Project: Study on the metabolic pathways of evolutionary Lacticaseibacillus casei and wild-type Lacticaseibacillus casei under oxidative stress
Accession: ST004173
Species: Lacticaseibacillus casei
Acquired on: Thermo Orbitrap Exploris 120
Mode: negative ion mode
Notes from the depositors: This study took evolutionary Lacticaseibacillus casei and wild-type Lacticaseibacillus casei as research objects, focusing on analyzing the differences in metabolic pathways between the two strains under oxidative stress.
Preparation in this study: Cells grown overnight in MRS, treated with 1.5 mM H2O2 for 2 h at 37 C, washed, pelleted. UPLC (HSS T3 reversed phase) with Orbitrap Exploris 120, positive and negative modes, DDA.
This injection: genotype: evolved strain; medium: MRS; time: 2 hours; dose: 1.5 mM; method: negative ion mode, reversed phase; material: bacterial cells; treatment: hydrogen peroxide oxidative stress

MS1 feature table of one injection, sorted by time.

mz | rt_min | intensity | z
470.1902 | 3.16 | 1.0e6 | 1
541.2265 | 3.16 | 8.1e5 | -
420.1415 | 3.16 | 7.9e5 | -
235.1089 | 3.16 | 7.6e5 | -
292.1304 | 3.16 | 7.0e5 | -
728.3609 | 3.16 | 6.3e5 | -
265.1195 | 3.16 | 5.8e5 | -
668.2901 | 3.16 | 5.2e5 | 1
660.3125 | 3.16 | 4.9e5 | 2
762.3500 | 3.16 | 2.9e6 | 1
638.2800 | 3.16 | 2.5e6 | 1
341.1830 | 3.16 | 2.5e6 | 1
342.1306 | 3.16 | 1.6e6 | 1
470.2623 | 3.16 | 1.1e6 | -
460.2051 | 3.16 | 1.0e6 | -
484.2063 | 3.16 | 9.2e5 | -
461.2069 | 3.16 | 5.7e5 | -
316.1516 | 3.17 | 3.2e6 | 1
965.4709 | 3.17 | 2.6e6 | 1
426.2358 | 3.17 | 2.0e6 | 1
855.3858 | 3.17 | 1.0e6 | 1
412.1839 | 3.17 | 9.8e5 | -
459.2467 | 3.17 | 6.5e5 | -
290.0884 | 3.17 | 5.5e5 | -
815.3695 | 3.17 | 5.4e5 | 2
589.2605 | 3.17 | 5.1e5 | 2
634.2477 | 3.17 | 4.6e5 | 1
409.2457 | 3.17 | 2.0e6 | 1
336.1203 | 3.17 | 1.2e6 | -
835.3592 | 3.17 | 1.1e6 | 1
385.1729 | 3.17 | 1.1e6 | -
993.4660 | 3.17 | 6.9e5 | 1
386.2042 | 3.17 | 6.7e5 | -
928.4159 | 3.17 | 4.8e5 | 2
388.1727 | 3.18 | 2.3e6 | 1
937.9129 | 3.18 | 1.6e6 | 2
457.2294 | 3.18 | 1.1e6 | -
679.3062 | 3.18 | 1.0e6 | 1
697.3165 | 3.18 | 8.6e5 | 1
316.1880 | 3.18 | 7.0e5 | -
959.4226 | 3.18 | 5.2e5 | 1
569.2581 | 3.18 | 2.9e6 | 1
278.1148 | 3.18 | 1.3e6 | 1
427.2201 | 3.18 | 1.1e6 | -
389.0727 | 3.18 | 1.1e6 | -
807.4015 | 3.18 | 9.6e5 | -
360.1776 | 3.18 | 8.9e5 | -
431.1785 | 3.18 | 8.7e5 | -
344.2190 | 3.18 | 7.1e5 | -
881.4023 | 3.18 | 6.7e5 | 1
393.1413 | 3.18 | 6.7e5 | -
408.1414 | 3.18 | 6.3e5 | -
612.2997 | 3.18 | 5.5e5 | -
502.2157 | 3.18 | 3.4e6 | 1
484.2414 | 3.18 | 2.5e6 | 1
784.3491 | 3.18 | 1.9e6 | 1
344.1827 | 3.18 | 1.8e6 | -
366.1307 | 3.18 | 1.7e6 | 1
829.3701 | 3.18 | 1.7e6 | 1
469.2417 | 3.18 | 1.4e6 | 1
260.1042 | 3.18 | 1.2e6 | -
556.2614 | 3.18 | 1.2e6 | -
920.4123 | 3.18 | 1.0e6 | 1
577.2266 | 3.18 | 9.2e5 | 1
682.3541 | 3.18 | 6.8e5 | -
622.3217 | 3.18 | 5.8e5 | -
587.2677 | 3.18 | 5.7e5 | -
543.2426 | 3.19 | 1.4e6 | 1
903.3860 | 3.19 | 1.2e6 | 1
710.3491 | 3.19 | 9.5e5 | -
308.1253 | 3.19 | 7.6e5 | -
584.3048 | 3.19 | 6.0e5 | -
369.1779 | 3.19 | 3.0e6 | 1
328.1515 | 3.19 | 2.8e6 | 1
259.1300 | 3.19 | 2.2e6 | 1
711.3299 | 3.19 | 1.3e6 | 1
671.3017 | 3.19 | 1.2e6 | -
298.1410 | 3.19 | 1.0e6 | -
391.2090 | 3.19 | 5.1e5 | -
401.2403 | 3.19 | 4.9e5 | -
449.2042 | 3.20 | 3.6e6 | 1
376.1877 | 3.20 | 1.3e6 | 1
632.2688 | 3.20 | 1.2e6 | 1
978.4544 | 3.20 | 8.7e5 | 1
555.2780 | 3.20 | 6.6e5 | -
293.1145 | 3.20 | 6.1e5 | -
783.3535 | 3.20 | 5.4e5 | -
358.1983 | 3.20 | 5.3e5 | -
372.1413 | 3.20 | 4.6e5 | -
664.2685 | 3.20 | 1.1e6 | 1
627.3115 | 3.20 | 9.3e5 | -
387.2248 | 3.20 | 6.9e5 | -
685.3148 | 3.20 | 6.6e5 | 1
688.3128 | 3.20 | 5.6e5 | 2
651.2550 | 3.20 | 5.1e5 | 1
862.3639 | 3.20 | 4.5e5 | -
608.3054 | 3.21 | 1.5e6 | 1
628.2927 | 3.21 | 1.2e6 | 1
598.2845 | 3.21 | 7.3e5 | -
322.1411 | 3.21 | 6.7e5 | -
559.6848 | 3.21 | 6.3e5 | 2
560.2394 | 3.21 | 5.7e5 | -
542.2134 | 3.21 | 5.3e5 | -
675.2821 | 3.21 | 4.8e5 | -
808.3889 | 3.21 | 4.4e5 | -
604.2469 | 3.21 | 2.3e6 | 1
470.2259 | 3.21 | 2.0e6 | 1
604.2774 | 3.21 | 1.5e6 | 1
786.3654 | 3.21 | 1.4e6 | 1
718.8198 | 3.21 | 8.2e5 | 2
544.2643 | 3.21 | 5.2e5 | 1
541.2625 | 3.22 | 2.2e6 | 1
229.1558 | 3.22 | 1.7e6 | -
693.3223 | 3.22 | 1.5e6 | 1
261.0881 | 3.22 | 1.4e6 | 1
885.9019 | 3.22 | 1.2e6 | 2
372.2138 | 3.22 | 1.2e6 | -
735.2251 | 3.22 | 8.0e5 | 1
274.1198 | 3.22 | 7.1e5 | -
397.2456 | 3.22 | 6.2e5 | -
601.3019 | 3.22 | 5.9e5 | -
279.0988 | 3.22 | 2.3e6 | 1
343.1986 | 3.22 | 1.3e6 | 1
201.1245 | 3.22 | 6.6e5 | -
729.3440 | 3.22 | 6.0e5 | 1
483.2570 | 3.22 | 5.7e5 | -
445.1946 | 3.22 | 4.9e5 | -
388.1549 | 3.22 | 4.7e5 | -
691.2352 | 3.23 | 3.4e6 | 1
356.1463 | 3.23 | 3.0e6 | 1
456.2464 | 3.23 | 2.2e6 | -
527.2471 | 3.23 | 8.4e5 | -
691.3059 | 3.23 | 8.0e5 | 1
443.1929 | 3.23 | 7.2e5 | -
431.2147 | 3.23 | 5.8e5 | -
600.2996 | 3.23 | 5.1e5 | -
862.8603 | 3.23 | 4.6e5 | 2
474.2210 | 3.23 | 1.2e6 | -
454.2306 | 3.23 | 1.0e6 | 1
550.2505 | 3.23 | 7.0e5 | 2
556.2750 | 3.23 | 6.9e5 | -
459.2102 | 3.23 | 6.2e5 | -
596.2719 | 3.23 | 5.9e5 | 2
369.2143 | 3.24 | 2.4e6 | 1
608.2245 | 3.24 | 1.1e6 | 1
365.1569 | 3.24 | 7.5e5 | -
614.3520 | 3.24 | 7.5e5 | -
778.3447 | 3.24 | 6.8e5 | 1
557.2568 | 3.24 | 5.5e5 | -
401.2045 | 3.24 | 5.5e5 | -
677.3631 | 3.24 | 5.4e5 | -
884.4016 | 3.24 | 3.0e6 | 1
222.0772 | 3.24 | 2.7e6 | 1
355.1986 | 3.24 | 2.5e6 | 1
509.2731 | 3.24 | 2.5e6 | 1
633.2903 | 3.24 | 2.1e6 | 1
495.2226 | 3.24 | 1.1e6 | 1
156.1031 | 3.24 | 6.5e5 | -
866.3755 | 3.24 | 5.7e5 | 2
553.3000 | 3.24 | 5.3e5 | -
569.2943 | 3.25 | 3.5e6 | 1
158.0823 | 3.25 | 2.0e6 | -
209.0456 | 3.25 | 8.7e5 | -
754.3772 | 3.25 | 6.9e5 | 1
679.3423 | 3.25 | 6.7e5 | 1
314.1724 | 3.25 | 6.6e5 | -
437.1793 | 3.25 | 4.8e5 | -
350.1357 | 3.25 | 1.1e6 | 1
246.1348 | 3.25 | 1.1e6 | -
284.1254 | 3.25 | 9.1e5 | -
809.8791 | 3.25 | 6.9e5 | 2
320.1617 | 3.25 | 5.0e5 | -
284.1618 | 3.25 | 1.9e6 | 1
552.2313 | 3.25 | 1.1e6 | 1
407.1570 | 3.25 | 1.0e6 | 1
710.8226 | 3.25 | 4.6e5 | -
812.3810 | 3.26 | 1.2e6 | 1
292.1304 | 3.26 | 7.0e5 | -
380.1465 | 3.26 | 6.7e5 | -
656.3625 | 3.26 | 6.2e5 | -
293.1509 | 3.26 | 5.4e5 | -
509.2383 | 3.26 | 4.5e5 | -
663.3006 | 3.26 | 2.0e6 | 1
364.1281 | 3.26 | 1.7e6 | 1
844.8662 | 3.26 | 1.5e6 | 1
336.1204 | 3.26 | 1.2e6 | 1
457.1944 | 3.26 | 8.5e5 | -
751.3280 | 3.26 | 8.1e5 | 1
934.4658 | 3.26 | 8.0e5 | 1
657.2733 | 3.26 | 6.6e5 | 2
658.2804 | 3.26 | 4.7e5 | -
303.0625 | 3.27 | 1.7e6 | 1
369.1780 | 3.27 | 1.7e6 | 1
499.2162 | 3.27 | 1.2e6 | 1
585.2536 | 3.27 | 8.4e5 | -
719.3049 | 3.27 | 5.5e5 | 2
74.7046 | 3.27 | 5.1e5 | -
71.3683 | 3.27 | 4.8e5 | -
501.1841 | 3.27 | 4.7e5 | -
638.2798 | 3.27 | 1.7e6 | 2
596.3053 | 3.27 | 1.6e6 | 1
415.2200 | 3.27 | 9.1e5 | -
780.8526 | 3.27 | 7.5e5 | 2
457.2425 | 3.27 | 6.7e5 | -
566.2939 | 3.27 | 5.0e5 | -
840.8871 | 3.27 | 4.9e5 | 2
261.1246 | 3.28 | 3.6e6 | 1
997.4604 | 3.28 | 1.5e6 | 1
298.1774 | 3.28 | 1.2e6 | -
385.2092 | 3.28 | 1.1e6 | 1
413.2044 | 3.28 | 7.8e5 | 1
864.4601 | 3.28 | 7.1e5 | 1
397.2212 | 3.28 | 5.8e5 | -
371.1939 | 3.28 | 5.0e5 | -
710.3493 | 3.28 | 4.7e5 | -
183.1140 | 3.28 | 4.5e5 | -
472.2419 | 3.28 | 3.0e6 | 1
426.1995 | 3.28 | 1.3e6 | 1
833.4190 | 3.28 | 1.1e6 | 1
954.4589 | 3.28 | 9.8e5 | 1
539.2481 | 3.28 | 6.4e5 | -
78.1456 | 3.28 | 5.1e5 | -
580.3106 | 3.29 | 3.5e6 | 1
776.3964 | 3.29 | 1.7e6 | 1
365.1567 | 3.29 | 1.1e6 | -
829.3875 | 3.29 | 9.8e5 | 1
523.2526 | 3.29 | 7.1e5 | -
594.3266 | 3.29 | 6.3e5 | -
656.2910 | 3.29 | 5.7e5 | -
470.2619 | 3.29 | 5.6e5 | 1
872.4391 | 3.29 | 3.5e6 | 2
877.4443 | 3.29 | 3.1e6 | 1
326.2089 | 3.29 | 2.2e6 | 1
308.1354 | 3.29 | 1.1e6 | -
216.0879 | 3.29 | 1.0e6 | -
371.2665 | 3.29 | 8.5e5 | -
513.2682 | 3.29 | 7.8e5 | -
900.9513 | 3.29 | 6.3e5 | 2
551.2843 | 3.29 | 6.1e5 | 1
498.2214 | 3.29 | 6.0e5 | -
567.2409 | 3.29 | 5.4e5 | -
263.1407 | 3.29 | 5.0e5 | -
852.8640 | 3.29 | 4.5e5 | 2
667.3428 | 3.30 | 2.3e6 | 1
343.1988 | 3.30 | 1.9e6 | 1
314.2089 | 3.30 | 1.6e6 | 1
628.3112 | 3.30 | 1.4e6 | 1
514.2160 | 3.30 | 1.0e6 | -
330.2038 | 3.30 | 8.6e5 | -
600.2650 | 3.30 | 5.4e5 | -
315.0660 | 3.30 | 5.1e5 | -
622.3212 | 3.30 | 5.0e5 | 1
566.2592 | 3.30 | 4.8e5 | -
698.2533 | 3.30 | 4.7e5 | 1
451.1474 | 3.30 | 2.3e6 | 1
738.3802 | 3.30 | 1.5e6 | 1
448.2304 | 3.30 | 1.2e6 | 1
667.3063 | 3.30 | 7.9e5 | -
754.3390 | 3.30 | 7.5e5 | 1
403.1726 | 3.30 | 6.3e5 | -
438.2363 | 3.30 | 5.6e5 | -
350.1723 | 3.30 | 5.5e5 | -
440.2157 | 3.30 | 4.6e5 | -
741.3427 | 3.31 | 1.5e6 | 1
683.3714 | 3.31 | 1.4e6 | 1
240.1356 | 3.31 | 1.1e6 | -
716.3496 | 3.31 | 9.2e5 | 1
901.4032 | 3.31 | 6.6e5 | 1
801.8948 | 3.31 | 6.5e5 | 2
796.3852 | 3.31 | 5.4e5 | 1
429.1996 | 3.31 | 5.4e5 | -
867.4242 | 3.31 | 5.3e5 | 1
293.1146 | 3.31 | 3.5e6 | 1
381.1781 | 3.31 | 2.8e6 | 1
440.2518 | 3.31 | 2.2e6 | 1
722.3011 | 3.31 | 2.0e6 | 1
342.1672 | 3.31 | 2.0e6 | 1
455.0977 | 3.31 | 9.8e5 | 1
995.9560 | 3.31 | 8.4e5 | 2
571.2742 | 3.31 | 7.9e5 | 1
290.1150 | 3.31 | 6.2e5 | -
215.1039 | 3.31 | 5.7e5 | -
771.3725 | 3.31 | 5.2e5 | -
425.2049 | 3.32 | 2.8e6 | 1
862.4440 | 3.32 | 2.6e6 | 1
452.2156 | 3.32 | 2.3e6 | -
456.2103 | 3.32 | 7.9e5 | -
517.2420 | 3.32 | 7.3e5 | -
836.8693 | 3.32 | 6.6e5 | 2
989.5085 | 3.32 | 5.9e5 | 1
717.8365 | 3.32 | 5.1e5 | 2
399.2251 | 3.32 | 5.0e5 | -
444.2464 | 3.32 | 4.6e5 | -
370.1622 | 3.32 | 3.5e6 | 1
322.1542 | 3.32 | 1.5e6 | 1
447.2252 | 3.32 | 9.0e5 | -
573.3623 | 3.32 | 5.9e5 | -
452.2506 | 3.32 | 4.8e5 | -
298.1412 | 3.33 | 3.3e6 | 1
624.3371 | 3.33 | 1.7e6 | 1
689.2910 | 3.33 | 6.7e5 | -
714.3313 | 3.33 | 6.5e5 | -
853.4083 | 3.33 | 5.8e5 | 1
334.1178 | 3.33 | 5.3e5 | -
314.1361 | 3.33 | 9.9e5 | -
810.4023 | 3.33 | 9.2e5 | 1
740.3587 | 3.33 | 9.2e5 | -
651.2561 | 3.33 | 7.0e5 | 1
371.1571 | 3.33 | 6.2e5 | -
712.8388 | 3.33 | 4.5e5 | 2
324.1572 | 3.33 | 3.1e6 | 1
546.7351 | 3.33 | 2.3e6 | 2
243.1717 | 3.33 | 1.7e6 | 1
322.1147 | 3.33 | 1.5e6 | 1
284.1255 | 3.33 | 1.4e6 | 1
786.4017 | 3.33 | 9.3e5 | 1
433.1366 | 3.33 | 7.2e5 | -
553.2634 | 3.33 | 7.0e5 | 1
573.3262 | 3.33 | 7.0e5 | -
324.1931 | 3.33 | 6.2e5 | -
235.1090 | 3.33 | 5.5e5 | -
356.1465 | 3.34 | 1.6e6 | 1
252.0880 | 3.34 | 1.4e6 | -
739.3640 | 3.34 | 8.9e5 | -
611.2683 | 3.34 | 8.9e5 | 1
612.3001 | 3.34 | 7.4e5 | -
260.1043 | 3.34 | 2.7e6 | 1
287.1251 | 3.34 | 8.2e5 | -
539.2846 | 3.34 | 7.8e5 | 1
528.2321 | 3.34 | 5.2e5 | -
318.1100 | 3.34 | 5.0e5 | -
802.9070 | 3.35 | 1.1e6 | 2
187.0726 | 3.35 | 8.0e5 | -
655.3428 | 3.35 | 7.2e5 | -
445.2308 | 3.35 | 5.3e5 | -
752.3958 | 3.35 | 4.8e5 | -
744.3407 | 3.35 | 3.6e6 | 1
509.2733 | 3.35 | 1.6e6 | 1
596.2697 | 3.35 | 1.4e6 | 1
869.4396 | 3.35 | 1.3e6 | 1
175.0613 | 3.35 | 1.0e6 | -
325.1197 | 3.35 | 7.4e5 | 1
293.1510 | 3.35 | 6.9e5 | -
528.2670 | 3.35 | 5.6e5 | -
470.1909 | 3.35 | 5.4e5 | -
230.1149 | 3.35 | 5.3e5 | -
606.3263 | 3.35 | 4.9e5 | 1
330.2037 | 3.36 | 3.4e6 | 1
693.3224 | 3.36 | 2.1e6 | 1
551.3205 | 3.36 | 1.2e6 | 1
804.3548 | 3.36 | 1.1e6 | 1
299.1153 | 3.36 | 9.9e5 | 1
433.2109 | 3.36 | 9.5e5 | -
388.1514 | 3.36 | 6.2e5 | -
487.2413 | 3.36 | 5.5e5 | -
274.1201 | 3.36 | 5.5e5 | -
765.3438 | 3.36 | 4.7e5 | 1
419.1932 | 3.36 | 4.6e5 | -
271.1665 | 3.36 | 1.6e6 | 1
557.2947 | 3.36 | 8.4e5 | 1
769.8491 | 3.36 | 6.6e5 | -
919.9197 | 3.36 | 6.3e5 | 2
834.9234 | 3.36 | 6.0e5 | 2
509.2381 | 3.36 | 5.3e5 | -
834.3918 | 3.36 | 4.8e5 | -
443.1787 | 3.37 | 3.5e6 | 1
82.2667 | 3.37 | 4.6e5 | -
555.3159 | 3.37 | 2.1e6 | 1
401.2406 | 3.37 | 1.3e6 | 1
721.3895 | 3.37 | 6.0e5 | -
405.2248 | 3.37 | 5.9e5 | -
498.2941 | 3.37 | 5.3e5 | -
408.1775 | 3.37 | 5.1e5 | -
419.1567 | 3.37 | 4.5e5 | -
316.1881 | 3.38 | 2.7e6 | 1
610.2853 | 3.38 | 2.5e6 | 1
598.3213 | 3.38 | 1.9e6 | 1
342.1671 | 3.38 | 1.8e6 | 1
491.2180 | 3.38 | 9.5e5 | 1
911.9207 | 3.38 | 8.8e5 | 2
486.2573 | 3.38 | 8.6e5 | -
872.9183 | 3.38 | 6.3e5 | 2
866.3911 | 3.38 | 2.3e6 | 1
922.4285 | 3.38 | 1.3e6 | 1
637.3572 | 3.38 | 8.3e5 | 1
553.2312 | 3.39 | 3.3e6 | 1
805.4224 | 3.39 | 2.0e6 | 1
312.1568 | 3.39 | 1.6e6 | -
227.1403 | 3.39 | 1.1e6 | -
415.2202 | 3.39 | 1.0e6 | 1
738.3259 | 3.39 | 7.0e5 | -
400.2201 | 3.39 | 5.0e5 | -
355.1624 | 3.39 | 3.1e6 | 1
682.3412 | 3.39 | 2.4e6 | 1
770.3721 | 3.39 | 2.2e6 | -
344.1828 | 3.39 | 2.0e6 | 1
697.3172 | 3.39 | 1.8e6 | 1
726.3804 | 3.39 | 1.7e6 | 1
778.4115 | 3.39 | 1.7e6 | 1
771.3532 | 3.39 | 1.3e6 | 1
